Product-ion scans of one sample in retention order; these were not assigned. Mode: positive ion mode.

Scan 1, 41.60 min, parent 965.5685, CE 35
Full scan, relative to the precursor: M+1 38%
751.5333 / 100,
733.4721 / 73,
947.5479 / 43,
650.4431 / 24,
852.5488 / 14,
715.4366 / 12,
707.4632 / 11,
537.3640 / 10,
723.5108 / 9,
755.5351 / 8,
734.4808 / 6,
632.3992 / 5,
620.2997 / 5,
638.4015 / 5,
716.4783 / 5,
689.4641 / 4,
948.6406 / 4,
622.5157 / 4,
409.4041 / 3,
737.6368 / 3,
504.3784 / 3,
519.2623 / 3

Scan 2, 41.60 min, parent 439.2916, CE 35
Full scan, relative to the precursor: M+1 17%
326.1989 / 100,
229.1527 / 48,
211.1140 / 35,
183.1067 / 6,
415.3452 / 6,
421.3477 / 5,
308.3106 / 5,
205.0896 / 4

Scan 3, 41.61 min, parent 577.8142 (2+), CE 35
512.3644 / 100,
653.4305 / 76,
895.5204 / 71,
766.4832 / 68,
448.2755 / 32,
568.9752 / 28,
1023.6104 / 26,
502.3315 / 22,
503.4949 / 15,
896.6480 / 14,
260.1091 / 12,
767.4848 / 11,
433.3419 / 11,
371.1375 / 10,
554.8634 / 9,
722.3533 / 8,
389.1522 / 7,
498.4984 / 7,
560.4949 / 7,
654.4938 / 7,
559.7856 / 7,
456.7410 / 7

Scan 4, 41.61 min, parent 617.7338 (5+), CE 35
694.1358 / 100,
730.8869 / 27,
797.7261 / 16,
582.4671 / 12,
678.6714 / 11,
640.9033 / 11,
570.1345 / 10,
689.9946 / 8,
925.2109 / 8,
607.8071 / 7,
655.0164 / 7,
835.4302 / 7,
598.5975 / 7,
555.5501 / 6,
594.2690 / 5,
716.6957 / 5,
1982.9294 / 5,
726.6516 / 5,
584.9481 / 4,
469.3139 / 4,
583.3691 / 4,
1785.7025 / 4

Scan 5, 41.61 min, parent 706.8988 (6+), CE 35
802.7277 / 100,
782.9487 / 13,
815.5463 / 10,
978.3401 / 5,
1981.2416 / 4,
1962.0919 / 3

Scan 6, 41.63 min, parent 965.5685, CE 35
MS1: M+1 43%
751.4711 / 100,
733.4607 / 66,
947.5351 / 48,
650.4492 / 20,
852.6412 / 16,
715.3868 / 11,
755.5391 / 10,
707.4636 / 10,
537.3986 / 9,
723.4932 / 9,
734.5283 / 5,
689.5162 / 5,
716.5049 / 5,
638.3869 / 5,
632.4297 / 4,
391.2656 / 4,
620.4599 / 4,
522.4094 / 4,
519.2779 / 3,
541.3472 / 3,
848.4701 / 3,
504.3884 / 3

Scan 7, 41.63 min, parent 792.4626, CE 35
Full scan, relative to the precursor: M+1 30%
564.3727 / 100,
546.3739 / 36,
451.3395 / 7,
536.3622 / 5,
567.5175 / 4,
434.1639 / 3

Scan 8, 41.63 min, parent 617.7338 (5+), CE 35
694.1387 / 100,
1984.5106 / 29,
730.8767 / 27,
1950.4330 / 17,
797.6091 / 14,
1935.2897 / 12,
678.6806 / 12,
570.0352 / 12,
689.9352 / 11,
655.1453 / 11,
640.8715 / 10,
925.1915 / 8,
582.5636 / 8,
694.8304 / 6,
608.1523 / 6,
835.4349 / 6,
759.8452 / 6,
469.3387 / 6,
1916.3220 / 5,
598.5919 / 5,
313.2346 / 5,
579.7548 / 4

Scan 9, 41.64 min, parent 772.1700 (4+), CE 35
925.1848 / 100,
694.1909 / 35,
974.2189 / 35,
873.2510 / 29,
835.4307 / 19,
759.7068 / 11,
678.6901 / 8,
919.3260 / 8,
730.9042 / 7,
724.0012 / 7,
469.3598 / 5,
1986.6571 / 5,
716.6493 / 5,
867.0726 / 4,
640.8626 / 4,
1931.8381 / 4,
689.9028 / 3,
582.4368 / 3

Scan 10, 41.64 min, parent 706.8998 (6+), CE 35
802.7776 / 100,
782.8719 / 12,
815.4427 / 12,
1988.8464 / 4,
1986.7394 / 4,
1980.0519 / 4,
797.1794 / 3,
978.6953 / 3,
799.1434 / 3

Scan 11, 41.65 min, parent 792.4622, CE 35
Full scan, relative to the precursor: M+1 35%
564.3599 / 100,
546.3984 / 36,
451.3583 / 8,
536.3713 / 7,
567.3803 / 4

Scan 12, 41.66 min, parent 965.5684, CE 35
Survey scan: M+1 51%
751.4930 / 100,
733.4927 / 60,
947.5706 / 38,
752.4822 / 36,
734.4651 / 29,
948.5418 / 23,
650.4557 / 23,
852.5334 / 14,
707.4807 / 11,
537.3520 / 11,
755.4366 / 10,
715.4821 / 10,
716.4760 / 8,
853.6065 / 7,
651.5189 / 7,
723.5455 / 6,
632.4035 / 4,
708.5635 / 4,
638.4019 / 4,
690.5458 / 4,
308.2905 / 4,
522.4543 / 4

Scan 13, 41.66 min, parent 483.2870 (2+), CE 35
474.3600 / 100,
751.4403 / 44,
650.5123 / 36,
316.2438 / 17,
215.0786 / 11,
424.6854 / 8,
421.2849 / 8,
465.3012 / 7,
545.3225 / 6,
733.4646 / 5,
522.3798 / 5,
415.6662 / 5,
460.3633 / 4

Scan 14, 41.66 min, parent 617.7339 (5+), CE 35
694.1998 / 100,
730.8635 / 27,
797.6623 / 19,
678.8484 / 13,
641.0316 / 12,
570.0291 / 11,
1937.5280 / 10,
582.4934 / 9,
1983.0504 / 9,
689.8157 / 9,
835.5159 / 8,
1936.1775 / 8,
598.5401 / 8,
716.7289 / 7,
925.1562 / 7,
1984.6627 / 6,
607.8914 / 6,
469.4664 / 5,
555.5198 / 5,
655.0632 / 4,
759.6922 / 4,
695.3959 / 4

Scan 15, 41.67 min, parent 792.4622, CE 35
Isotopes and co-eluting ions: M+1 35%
564.3809 / 100,
546.4023 / 29,
565.3538 / 27,
547.3969 / 9,
451.2615 / 7,
536.4042 / 5,
567.4304 / 3

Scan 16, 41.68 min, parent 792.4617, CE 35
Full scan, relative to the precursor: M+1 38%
564.3853 / 100,
546.4449 / 35,
536.4952 / 6,
451.3381 / 6,
567.5071 / 4,
434.3510 / 3

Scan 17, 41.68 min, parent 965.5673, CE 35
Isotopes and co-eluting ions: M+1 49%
751.4651 / 100,
733.4852 / 60,
752.4879 / 39,
947.5936 / 33,
734.4675 / 30,
948.5844 / 29,
650.4732 / 23,
852.5800 / 13,
755.4711 / 10,
707.5721 / 10,
715.4807 / 10,
537.3083 / 10,
716.4641 / 9,
651.5692 / 9,
853.5157 / 8,
723.5405 / 6,
708.6118 / 5,
756.4852 / 5,
538.3591 / 5,
632.4046 / 4,
638.3940 / 4,
724.5770 / 4

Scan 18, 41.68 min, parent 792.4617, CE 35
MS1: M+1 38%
564.3732 / 100,
565.3771 / 31,
546.4340 / 28,
547.4117 / 11,
451.2609 / 7,
536.4339 / 6,
567.4619 / 4

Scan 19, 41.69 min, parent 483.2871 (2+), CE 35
474.3727 / 100,
751.5395 / 47,
650.4400 / 45,
316.2706 / 18,
215.1967 / 10,
465.7250 / 8,
421.3956 / 8,
424.7462 / 7,
522.4465 / 5,
415.8328 / 5,
545.4200 / 5,
460.2527 / 4,
733.4796 / 3,
737.4865 / 3

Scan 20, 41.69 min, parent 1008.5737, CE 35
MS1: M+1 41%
779.4276 / 100,
680.4605 / 26,
751.5710 / 9,
991.6226 / 7,
761.4397 / 4,
581.3303 / 4,
666.3883 / 4,
762.5435 / 4

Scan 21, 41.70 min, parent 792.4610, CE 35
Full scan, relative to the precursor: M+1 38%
564.4176 / 100,
546.4304 / 30,
565.3868 / 26,
547.5151 / 9,
451.2568 / 6,
536.3772 / 5,
567.4210 / 4

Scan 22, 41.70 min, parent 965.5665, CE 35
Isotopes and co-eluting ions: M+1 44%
751.4495 / 100,
733.4951 / 67,
752.5784 / 43,
947.5541 / 37,
734.4650 / 30,
948.5979 / 27,
650.4568 / 23,
852.5848 / 14,
537.4257 / 12,
707.4790 / 10,
715.4989 / 10,
755.4737 / 9,
716.4892 / 8,
853.6616 / 8,
723.5522 / 7,
651.5009 / 7,
756.4977 / 6,
632.4553 / 5,
708.5848 / 5,
620.4432 / 4,
690.5281 / 4,
409.4301 / 4

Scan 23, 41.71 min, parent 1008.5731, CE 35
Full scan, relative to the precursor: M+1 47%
779.4208 / 100,
680.4530 / 22,
991.4117 / 9,
751.4777 / 8,
761.4789 / 5,
581.4854 / 5,
468.3807 / 4,
762.4790 / 3,
666.4576 / 3

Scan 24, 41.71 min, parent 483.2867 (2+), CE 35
474.3448 / 100,
751.4531 / 47,
650.4133 / 44,
316.2709 / 20,
215.2290 / 10,
424.7014 / 8,
465.5404 / 8,
421.3036 / 7,
545.2433 / 6,
460.3273 / 5,
733.4636 / 5,
522.3625 / 5,
415.6837 / 4

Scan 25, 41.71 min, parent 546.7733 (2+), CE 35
678.4088 / 100,
415.2835 / 54,
888.5083 / 54,
876.4727 / 9,
204.9905 / 7,
679.4130 / 6,
660.4410 / 5,
748.3386 / 5,
889.4145 / 4,
529.3402 / 4,
188.0991 / 3,
528.6705 / 3

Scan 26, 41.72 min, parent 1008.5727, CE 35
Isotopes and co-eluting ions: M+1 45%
779.4335 / 100,
680.4883 / 26,
751.5424 / 10,
991.6331 / 7,
761.4971 / 6,
666.3826 / 4,
581.4163 / 4,
762.5203 / 3,
468.2936 / 3

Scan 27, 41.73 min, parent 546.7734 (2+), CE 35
678.4138 / 100,
415.2676 / 59,
888.4717 / 55,
876.4704 / 11,
205.0807 / 8,
660.4755 / 8,
679.3339 / 7,
528.8286 / 6,
188.1542 / 5,
748.2460 / 4,
537.8036 / 4,
889.4206 / 3

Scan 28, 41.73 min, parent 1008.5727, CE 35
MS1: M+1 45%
779.4485 / 100,
780.4490 / 32,
680.4495 / 23,
681.4384 / 8,
991.5410 / 7,
751.4876 / 7,
581.3811 / 5,
762.4773 / 4,
992.6388 / 4,
761.4839 / 4,
567.4054 / 3,
666.3252 / 3

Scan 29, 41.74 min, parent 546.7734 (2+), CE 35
678.3729 / 100,
415.2939 / 59,
888.5024 / 51,
679.3796 / 21,
889.4799 / 16,
876.4920 / 10,
416.3492 / 9,
205.0513 / 7,
660.3277 / 5,
877.5330 / 4,
537.9189 / 4,
529.4145 / 3

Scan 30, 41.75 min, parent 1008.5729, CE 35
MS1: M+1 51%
779.4622 / 100,
780.4600 / 69,
680.4480 / 24,
681.4443 / 17,
991.4764 / 9,
992.5327 / 8,
751.5341 / 7,
762.4584 / 7,
752.6056 / 5,
761.4410 / 5,
468.2874 / 4,
581.3579 / 4,
666.4454 / 3,
582.4476 / 3,
567.3024 / 3

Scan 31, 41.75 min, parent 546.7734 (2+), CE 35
678.3660 / 100,
415.2403 / 53,
888.4755 / 53,
876.4922 / 11,
205.1300 / 8,
748.4008 / 5,
679.4044 / 5,
660.4596 / 5,
188.0122 / 4,
870.4984 / 3

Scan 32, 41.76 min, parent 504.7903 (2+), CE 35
779.4628 / 100,
680.4395 / 29,
230.1104 / 19,
329.2690 / 9,
567.3704 / 7

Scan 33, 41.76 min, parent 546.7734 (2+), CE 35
678.3836 / 100,
415.2673 / 61,
888.4566 / 49,
679.4258 / 27,
889.5161 / 18,
416.3485 / 12,
876.4895 / 11,
537.9302 / 9,
205.0934 / 8,
877.5698 / 5,
529.4074 / 5,
188.0997 / 5,
444.9181 / 4,
660.3907 / 4,
528.7786 / 4,
748.2460 / 3

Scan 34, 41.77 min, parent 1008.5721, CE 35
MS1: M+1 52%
779.4020 / 100,
780.4369 / 96,
680.4458 / 25,
681.4167 / 19,
992.6505 / 11,
991.4563 / 10,
762.5423 / 9,
751.5016 / 8,
752.4465 / 6,
581.3770 / 6,
761.5892 / 5,
666.3259 / 4,
468.2028 / 4,
763.4628 / 3

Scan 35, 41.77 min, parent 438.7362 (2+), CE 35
672.4261 / 100,
462.3401 / 44,
326.1974 / 41,
415.2832 / 36,
205.0216 / 25,
229.1107 / 17,
211.0762 / 16,
187.9970 / 13,
429.8745 / 12,
673.3505 / 10,
182.9638 / 4,
421.3937 / 3,
463.3510 / 3

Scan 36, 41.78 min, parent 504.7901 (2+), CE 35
779.4360 / 100,
680.4147 / 29,
230.0838 / 17,
329.2163 / 10,
567.4265 / 7

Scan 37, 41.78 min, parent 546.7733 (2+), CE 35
678.4091 / 100,
415.2693 / 57,
888.5080 / 49,
679.3794 / 27,
889.4918 / 22,
876.5093 / 11,
205.0712 / 9,
416.3798 / 8,
529.0615 / 6,
537.8705 / 5,
660.4450 / 5,
877.5374 / 4,
188.0676 / 4,
748.2911 / 4

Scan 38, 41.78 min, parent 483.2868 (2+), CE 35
474.4795 / 100,
751.4589 / 39,
650.4274 / 31,
316.2097 / 16,
752.4995 / 9,
651.5349 / 8,
421.2789 / 8,
215.0794 / 8,
424.8730 / 7,
465.6521 / 6,
545.2798 / 5,
415.8345 / 5,
522.4345 / 4,
475.3694 / 4,
461.1679 / 3

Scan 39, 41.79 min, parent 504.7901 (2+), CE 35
779.4009 / 100,
680.4591 / 27,
230.0761 / 19,
329.1734 / 10,
567.4344 / 6

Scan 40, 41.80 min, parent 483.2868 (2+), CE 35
474.4912 / 100,
751.4772 / 37,
650.4616 / 37,
316.1644 / 17,
752.4690 / 14,
651.4407 / 10,
421.2574 / 9,
215.0449 / 8,
545.2381 / 6,
424.7548 / 5,
460.4302 / 4,
522.3799 / 4,
465.5838 / 4,
461.4485 / 4,
415.7309 / 3,
733.3816 / 3,
475.4286 / 3

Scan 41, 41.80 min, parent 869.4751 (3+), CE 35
1158.8464 / 100,
1158.1958 / 72,
1195.9827 / 34,
975.4072 / 26,
1129.9800 / 19,
858.1943 / 17,
1040.1443 / 15,
1040.7837 / 14,
918.7958 / 11,
1050.3795 / 10,
1905.7111 / 9,
1024.8462 / 8,
1145.3550 / 8,
1196.7527 / 7,
528.3196 / 7,
1951.1996 / 6,
1788.0671 / 5,
1186.9824 / 5,
753.7000 / 4,
1130.7599 / 4,
809.5800 / 4,
976.2205 / 4

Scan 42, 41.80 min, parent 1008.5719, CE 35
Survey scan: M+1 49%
780.4841 / 100,
779.6138 / 44,
781.4380 / 25,
681.4637 / 23,
992.5713 / 10,
680.4583 / 10,
752.4833 / 8,
762.4988 / 6,
763.4590 / 6,
993.5938 / 5,
682.5382 / 5,
582.4725 / 3

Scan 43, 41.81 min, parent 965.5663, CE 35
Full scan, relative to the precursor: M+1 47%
752.5052 / 100,
734.4572 / 63,
948.5151 / 56,
751.5722 / 38,
753.4720 / 23,
949.5407 / 22,
735.4886 / 20,
651.4448 / 20,
733.4821 / 20,
853.5587 / 15,
716.4716 / 12,
650.4396 / 11,
708.4762 / 10,
724.5549 / 9,
756.4713 / 9,
538.4468 / 8,
717.4611 / 8,
707.5572 / 5,
854.5897 / 5,
537.4116 / 5,
633.4944 / 5,
639.4642 / 4

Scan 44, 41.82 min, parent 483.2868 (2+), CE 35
474.4527 / 100,
751.4590 / 38,
650.4101 / 29,
316.1763 / 15,
752.4964 / 11,
215.1787 / 8,
421.3076 / 7,
651.5626 / 7,
545.2044 / 5,
522.3387 / 5,
465.6109 / 5,
424.6300 / 4,
415.8520 / 3,
460.4767 / 3

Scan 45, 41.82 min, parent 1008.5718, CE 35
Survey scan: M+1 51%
780.4667 / 100,
779.6415 / 41,
781.4452 / 26,
681.4494 / 21,
680.4615 / 10,
992.6117 / 10,
752.5366 / 6,
682.4328 / 6,
762.6240 / 6,
993.6694 / 4,
763.4748 / 4,
582.3900 / 4

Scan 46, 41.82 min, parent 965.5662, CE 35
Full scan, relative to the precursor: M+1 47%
752.4542 / 100,
734.5005 / 65,
948.5293 / 52,
753.4680 / 35,
751.4702 / 30,
735.4640 / 29,
949.6343 / 27,
733.5685 / 20,
651.4854 / 20,
853.5080 / 17,
716.4395 / 12,
650.4581 / 10,
708.5134 / 10,
854.6232 / 9,
756.4437 / 9,
717.4939 / 8,
538.3889 / 8,
537.3697 / 7,
652.5294 / 6,
724.5158 / 6,
690.4513 / 5,
707.6817 / 5

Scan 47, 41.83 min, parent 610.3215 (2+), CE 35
525.4871 / 100,
1049.5115 / 8,
805.4629 / 6

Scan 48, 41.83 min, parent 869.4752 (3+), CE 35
1158.8403 / 100,
1158.2168 / 59,
1196.0211 / 38,
1040.4136 / 29,
1129.9749 / 22,
975.3247 / 18,
1960.9672 / 15,
1951.9524 / 14,
858.1004 / 12,
1024.8877 / 12,
1050.4927 / 11,
528.3080 / 9,
918.9450 / 9,
753.5764 / 7,
1041.3190 / 6,
1196.9128 / 5,
1145.4517 / 5,
1992.0026 / 5,
797.9055 / 4,
1928.2457 / 4,
1787.9797 / 4,
772.8702 / 4

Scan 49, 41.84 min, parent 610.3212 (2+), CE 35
525.4527 / 100,
805.4732 / 9,
1049.6014 / 9

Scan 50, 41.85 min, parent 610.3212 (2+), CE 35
525.5412 / 100,
1049.5757 / 8,
805.4886 / 7,
1050.6831 / 4,
526.5297 / 4

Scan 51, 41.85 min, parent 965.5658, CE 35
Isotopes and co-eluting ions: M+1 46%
752.4991 / 100,
734.4814 / 58,
948.5388 / 50,
751.4958 / 32,
949.6418 / 24,
753.4754 / 23,
733.4755 / 22,
735.4968 / 22,
651.4622 / 20,
853.4493 / 16,
716.5302 / 14,
650.5596 / 11,
708.4609 / 9,
724.5352 / 9,
756.4785 / 8,
537.4175 / 7,
717.5010 / 7,
538.4084 / 7,
854.5325 / 6,
523.3839 / 5,
707.5982 / 5,
690.5658 / 4

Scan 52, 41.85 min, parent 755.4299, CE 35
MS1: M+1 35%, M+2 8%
624.4348 / 100,
585.3582 / 63,
525.4078 / 11,
737.3822 / 9,
454.3478 / 5,
606.4811 / 4,
607.4282 / 3

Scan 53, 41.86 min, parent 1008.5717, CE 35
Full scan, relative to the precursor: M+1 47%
780.4882 / 100,
781.4602 / 58,
779.5762 / 36,
681.4325 / 24,
680.4353 / 11,
682.4711 / 10,
992.5757 / 8,
993.5581 / 8,
763.4413 / 7,
752.5230 / 7,
762.5186 / 5,
753.5764 / 5,
581.3351 / 4,
469.3044 / 3,
582.4459 / 3,
667.4323 / 3

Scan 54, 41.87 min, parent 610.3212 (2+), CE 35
525.4783 / 100,
1049.5936 / 9,
805.4760 / 8

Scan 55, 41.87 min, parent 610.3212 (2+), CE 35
525.5385 / 100,
805.4725 / 7,
1049.5365 / 7,
1050.5710 / 4,
561.0522 / 3

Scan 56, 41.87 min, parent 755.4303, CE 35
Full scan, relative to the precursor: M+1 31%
624.3885 / 100,
585.4577 / 64,
737.4074 / 10,
525.2949 / 9,
454.3625 / 5,
607.4438 / 4,
606.4326 / 4

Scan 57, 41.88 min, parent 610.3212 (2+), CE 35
525.5772 / 100,
526.4290 / 15,
1049.5828 / 7,
805.5218 / 7,
1050.6464 / 3,
806.4126 / 3

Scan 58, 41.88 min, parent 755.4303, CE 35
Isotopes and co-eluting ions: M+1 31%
624.3944 / 100,
585.3912 / 61,
625.3984 / 32,
586.4805 / 18,
525.3714 / 11,
737.4189 / 8,
738.4225 / 4,
454.2574 / 4,
607.3525 / 4

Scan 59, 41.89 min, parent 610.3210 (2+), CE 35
525.5616 / 100,
1049.5189 / 8,
805.4913 / 8,
1050.6248 / 3,
526.4727 / 3

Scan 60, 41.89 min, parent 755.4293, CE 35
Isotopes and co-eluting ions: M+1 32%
624.3801 / 100,
585.3400 / 61,
525.4187 / 11,
737.4437 / 8,
454.3217 / 5,
607.4902 / 4,
606.3326 / 3

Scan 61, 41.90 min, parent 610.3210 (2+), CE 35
525.5887 / 100,
526.4818 / 15,
805.4868 / 7,
1049.5291 / 7,
1050.5801 / 5

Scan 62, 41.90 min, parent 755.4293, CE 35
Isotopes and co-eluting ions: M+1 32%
624.3704 / 100,
585.4094 / 64,
625.3656 / 21,
586.3832 / 11,
525.3367 / 10,
737.4051 / 10,
454.3110 / 4,
607.3374 / 4

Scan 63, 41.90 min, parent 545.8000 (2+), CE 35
460.8909 / 100,
920.5571 / 12,
676.5051 / 5

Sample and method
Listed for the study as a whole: food metagenome, blank sample
Acquired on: LTQ-FT (Thermo Fisher Scientific)
Sample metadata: food: Cheeses (processed); organism: food metagenome
Project: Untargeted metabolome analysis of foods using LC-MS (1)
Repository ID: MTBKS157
